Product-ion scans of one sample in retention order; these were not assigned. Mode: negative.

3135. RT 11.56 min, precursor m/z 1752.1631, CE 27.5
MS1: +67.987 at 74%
|m/z|Intensität|
|:---|:---|
|1727.541|100|
|1078.792|76|
|1057.131|79|
|839.104|74|
|635.613|74|
|585.671|64|
|449.273|66|
|426.959|68|
|339.938|62|
|218.012|54|

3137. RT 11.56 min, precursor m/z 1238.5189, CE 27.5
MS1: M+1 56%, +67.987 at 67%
|m/z|Intensität|
|:---|:---|
|999.225|11|
|248.960|25|
|205.844|9|
|188.915|9|
|180.975|13|
|112.987|100|
|91.975|62|
|88.882|8|

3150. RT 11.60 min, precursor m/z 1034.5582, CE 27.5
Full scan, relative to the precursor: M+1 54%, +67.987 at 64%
|m/z|Intensität|
|:---|:---|
|815.144|3|
|800.602|3|
|731.094|3|
|611.875|3|
|525.281|4|
|337.732|3|
|180.975|8|
|112.987|100|
|91.979|6|
|91.973|5|

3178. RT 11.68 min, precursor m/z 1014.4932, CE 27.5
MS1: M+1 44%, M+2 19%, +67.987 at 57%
|m/z|Intensität|
|:---|:---|
|742.539|50|
|356.763|21|
|288.781|20|
|283.266|31|
|281.068|21|
|279.233|64|
|226.817|19|
|112.987|37|
|91.976|100|
|79.987|19|

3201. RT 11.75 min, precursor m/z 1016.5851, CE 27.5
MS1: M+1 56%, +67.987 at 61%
|m/z|Intensität|
|:---|:---|
|505.105|4|
|327.144|4|
|302.239|4|
|259.998|4|
|248.840|4|
|240.010|4|
|142.155|3|
|112.987|100|
|108.022|3|
|91.973|17|

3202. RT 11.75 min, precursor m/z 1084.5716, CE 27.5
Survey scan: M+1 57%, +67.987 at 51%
|m/z|Intensität|
|:---|:---|
|960.505|5|
|752.517|4|
|720.595|5|
|427.980|5|
|372.163|4|
|183.892|4|
|180.974|11|
|112.987|100|
|93.950|4|
|91.978|11|

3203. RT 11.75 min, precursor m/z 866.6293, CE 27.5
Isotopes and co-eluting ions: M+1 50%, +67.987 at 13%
|m/z|Intensität|
|:---|:---|
|744.589|10|
|492.349|12|
|331.265|100|
|324.807|9|
|131.142|8|
|105.072|8|
|101.116|8|
|91.973|30|

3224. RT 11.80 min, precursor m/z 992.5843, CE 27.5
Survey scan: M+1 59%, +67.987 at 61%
|m/z|Intensität|
|:---|:---|
|861.176|4|
|752.319|3|
|639.824|3|
|315.354|3|
|312.030|3|
|134.053|2|
|112.987|100|
|112.915|3|
|91.978|9|
|91.972|4|

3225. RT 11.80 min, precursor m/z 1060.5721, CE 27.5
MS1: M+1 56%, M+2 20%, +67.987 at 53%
|m/z|Intensität|
|:---|:---|
|836.434|5|
|435.420|5|
|349.278|4|
|180.974|8|
|112.987|100|
|91.978|11|
|89.977|3|

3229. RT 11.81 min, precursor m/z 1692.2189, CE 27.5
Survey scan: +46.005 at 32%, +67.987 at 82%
|m/z|Intensität|
|:---|:---|
|820.591|46|
|661.157|30|
|329.250|61|
|305.248|100|
|295.722|25|
|285.259|23|
|283.265|56|
|138.251|16|
|118.507|17|

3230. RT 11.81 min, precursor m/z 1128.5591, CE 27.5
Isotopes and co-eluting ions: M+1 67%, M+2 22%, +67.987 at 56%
|m/z|Intensität|
|:---|:---|
|513.838|8|
|310.167|7|
|248.961|12|
|239.751|8|
|222.928|7|
|180.974|14|
|170.068|7|
|112.987|100|
|91.979|16|
|91.973|21|

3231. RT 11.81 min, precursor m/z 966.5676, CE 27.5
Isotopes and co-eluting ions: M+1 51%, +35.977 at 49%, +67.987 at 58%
|m/z|Intensität|
|:---|:---|
|657.745|19|
|579.309|19|
|437.484|16|
|377.307|17|
|319.029|18|
|270.943|16|
|112.987|100|
|91.977|66|

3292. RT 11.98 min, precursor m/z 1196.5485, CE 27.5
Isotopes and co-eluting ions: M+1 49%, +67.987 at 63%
|m/z|Intensität|
|:---|:---|
|884.578|12|
|683.301|13|
|614.060|11|
|425.200|10|
|383.470|11|
|248.962|18|
|112.987|100|
|91.977|35|

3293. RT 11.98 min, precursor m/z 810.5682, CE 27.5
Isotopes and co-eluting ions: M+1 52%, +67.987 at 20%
|m/z|Intensität|
|:---|:---|
|747.026|10|
|673.194|12|
|303.233|100|
|279.231|12|
|199.942|12|
|91.978|32|

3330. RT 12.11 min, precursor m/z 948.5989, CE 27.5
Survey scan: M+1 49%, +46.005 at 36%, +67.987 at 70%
|m/z|Intensität|
|:---|:---|
|752.165|28|
|625.536|27|
|491.842|27|
|475.038|25|
|264.324|25|
|241.218|24|
|168.926|24|
|154.092|25|
|112.987|100|
|91.976|85|

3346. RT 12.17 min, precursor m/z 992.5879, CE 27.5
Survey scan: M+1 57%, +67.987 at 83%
|m/z|Intensität|
|:---|:---|
|707.569|7|
|593.203|6|
|455.016|6|
|404.458|6|
|301.329|6|
|170.885|5|
|112.987|100|
|91.975|32|

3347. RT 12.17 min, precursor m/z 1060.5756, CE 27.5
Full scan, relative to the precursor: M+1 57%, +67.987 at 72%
|m/z|Intensität|
|:---|:---|
|845.217|8|
|677.297|8|
|471.686|8|
|453.012|7|
|180.973|8|
|164.009|6|
|112.987|100|
|97.937|7|
|91.978|11|
|91.973|15|

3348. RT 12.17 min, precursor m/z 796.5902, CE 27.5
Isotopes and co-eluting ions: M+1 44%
|m/z|Intensität|
|:---|:---|
|584.123|8|
|471.520|7|
|305.249|100|
|283.264|37|
|143.823|7|
|91.979|11|
|91.973|28|

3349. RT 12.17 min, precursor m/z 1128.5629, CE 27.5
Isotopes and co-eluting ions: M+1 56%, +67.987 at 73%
|m/z|Intensität|
|:---|:---|
|905.762|12|
|619.517|13|
|248.961|12|
|218.855|11|
|204.120|11|
|198.995|10|
|180.974|14|
|170.109|11|
|112.987|100|
|91.977|55|

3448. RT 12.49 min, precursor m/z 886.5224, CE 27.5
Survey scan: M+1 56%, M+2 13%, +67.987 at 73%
|m/z|Intensität|
|:---|:---|
|873.234|14|
|750.558|14|
|611.265|17|
|303.232|100|
|214.851|13|
|91.978|43|
|89.874|11|
|77.086|10|

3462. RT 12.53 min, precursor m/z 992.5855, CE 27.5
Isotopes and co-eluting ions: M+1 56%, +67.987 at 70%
|m/z|Intensität|
|:---|:---|
|949.387|4|
|422.913|4|
|331.302|5|
|112.987|100|
|91.974|15|

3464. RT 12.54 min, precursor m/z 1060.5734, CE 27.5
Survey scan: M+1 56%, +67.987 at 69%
|m/z|Intensität|
|:---|:---|
|765.481|6|
|727.527|5|
|709.124|4|
|508.871|5|
|421.057|5|
|267.970|5|
|185.789|5|
|180.973|7|
|112.987|100|
|91.976|27|

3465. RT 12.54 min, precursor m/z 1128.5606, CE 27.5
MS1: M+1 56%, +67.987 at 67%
|m/z|Intensität|
|:---|:---|
|859.967|8|
|760.329|6|
|261.137|7|
|180.975|14|
|112.987|100|
|97.857|5|
|91.977|30|

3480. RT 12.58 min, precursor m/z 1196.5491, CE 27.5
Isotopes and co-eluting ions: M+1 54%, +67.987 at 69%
|m/z|Intensität|
|:---|:---|
|249.268|9|
|248.962|15|
|190.143|8|
|180.974|17|
|180.129|10|
|112.987|100|
|103.017|9|
|91.975|60|

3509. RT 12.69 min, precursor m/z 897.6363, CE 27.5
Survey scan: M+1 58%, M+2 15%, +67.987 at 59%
|m/z|Intensität|
|:---|:---|
|765.228|13|
|657.371|13|
|650.477|14|
|446.821|14|
|237.045|12|
|163.072|12|
|112.987|100|
|91.977|45|

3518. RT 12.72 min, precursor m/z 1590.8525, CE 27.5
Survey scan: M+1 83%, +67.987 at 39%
|m/z|Intensität|
|:---|:---|
|1454.845|100|
|518.400|21|
|328.066|20|
|306.084|60|
|296.734|19|
|294.579|17|
|231.258|16|

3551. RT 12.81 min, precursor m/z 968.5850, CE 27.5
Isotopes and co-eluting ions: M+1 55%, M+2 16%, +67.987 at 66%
|m/z|Intensität|
|:---|:---|
|937.336|3|
|868.389|4|
|664.172|3|
|549.596|3|
|409.101|3|
|246.080|3|
|112.987|100|
|91.977|9|
|91.972|3|

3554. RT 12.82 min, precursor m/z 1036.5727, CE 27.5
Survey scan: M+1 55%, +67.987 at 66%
|m/z|Intensität|
|:---|:---|
|180.974|9|
|112.987|100|
|91.979|5|
|91.973|11|

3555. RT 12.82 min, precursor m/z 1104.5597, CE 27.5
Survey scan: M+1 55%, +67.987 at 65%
|m/z|Intensität|
|:---|:---|
|624.343|5|
|374.219|5|
|356.012|4|
|248.961|15|
|180.973|20|
|172.892|4|
|112.987|100|
|91.978|12|

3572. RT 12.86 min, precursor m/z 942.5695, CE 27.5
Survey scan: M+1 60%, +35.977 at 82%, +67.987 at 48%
|m/z|Intensität|
|:---|:---|
|831.485|28|
|779.555|23|
|552.979|22|
|201.179|21|
|112.987|100|
|98.035|20|
|91.974|74|

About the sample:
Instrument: Thermo Q Exactive Orbitrap
Run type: pooled QC
Sample: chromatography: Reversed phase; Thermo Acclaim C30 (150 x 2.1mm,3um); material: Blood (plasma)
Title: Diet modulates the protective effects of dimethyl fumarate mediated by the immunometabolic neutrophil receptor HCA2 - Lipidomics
